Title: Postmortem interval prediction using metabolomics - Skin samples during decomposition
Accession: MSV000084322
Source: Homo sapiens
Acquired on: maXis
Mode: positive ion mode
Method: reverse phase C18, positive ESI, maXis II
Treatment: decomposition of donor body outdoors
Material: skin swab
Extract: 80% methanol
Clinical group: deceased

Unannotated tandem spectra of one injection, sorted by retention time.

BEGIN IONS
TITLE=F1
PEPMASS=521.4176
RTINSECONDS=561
91.041 12
185.125 12
199.173 14
235.086 11
241.110 8
313.196 8
332.824 4
519.409 6
521.423 100
END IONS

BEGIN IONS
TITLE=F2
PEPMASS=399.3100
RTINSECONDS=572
91.052 13
107.091 8
147.109 3
219.064 5
269.236 15
271.029 9
338.098 12
361.051 6
397.353 38
399.305 100
END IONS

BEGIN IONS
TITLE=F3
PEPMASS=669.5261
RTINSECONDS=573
111.077 6
131.087 4
167.087 5
175.127 4
195.056 5
227.191 5
245.166 5
253.215 5
266.294 5
279.093 4
284.998 6
296.173 7
313.174 6
325.188 6
326.212 5
365.127 6
368.273 4
381.287 4
469.337 6
504.324 4
637.427 4
648.554 6
666.486 6
666.580 8
667.426 4
667.473 9
667.550 5
669.525 100
END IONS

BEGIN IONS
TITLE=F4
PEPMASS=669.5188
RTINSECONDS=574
135.085 62
197.088 72
205.190 69
211.127 72
228.207 93
247.225 62
251.125 52
262.247 65
295.189 84
300.272 80
303.145 80
313.038 62
315.152 68
325.201 89
335.209 66
336.254 62
361.202 66
365.132 100
398.386 68
411.285 77
441.309 63
450.942 68
501.272 87
605.446 59
607.428 62
609.486 77
634.590 54
667.546 82
END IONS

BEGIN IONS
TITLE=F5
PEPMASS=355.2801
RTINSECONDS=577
131.048 9
161.081 25
222.036 18
249.250 14
335.047 5
339.177 4
355.283 100
END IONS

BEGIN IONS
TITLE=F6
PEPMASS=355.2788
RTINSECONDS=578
141.039 4
164.999 4
239.797 4
297.191 9
315.178 11
355.283 100
END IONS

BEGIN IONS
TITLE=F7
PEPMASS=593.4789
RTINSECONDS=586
117.056 89
133.083 71
199.168 43
224.098 72
254.933 61
255.160 33
261.144 71
281.133 64
282.117 47
310.306 79
312.351 42
327.217 58
338.104 60
365.136 57
384.956 68
411.086 79
508.445 100
509.154 47
541.443 100
550.497 46
572.388 64
574.507 65
576.516 53
590.215 54
591.235 43
591.461 82
591.492 60
591.580 63
END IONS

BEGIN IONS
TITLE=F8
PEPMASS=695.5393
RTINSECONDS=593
195.138 8
207.122 6
226.084 5
261.111 5
282.262 5
289.074 6
308.238 8
337.074 9
365.123 14
417.047 5
417.281 6
427.275 6
441.303 8
481.318 4
525.390 4
529.711 6
531.324 5
541.335 5
541.384 5
547.339 6
555.388 6
637.497 8
646.462 5
692.581 5
693.459 5
693.548 11
693.619 12
695.540 100
END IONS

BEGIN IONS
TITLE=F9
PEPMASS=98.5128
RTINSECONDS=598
78.002 52
82.993 69
86.989 100
88.007 43
96.007 78
97.008 97
END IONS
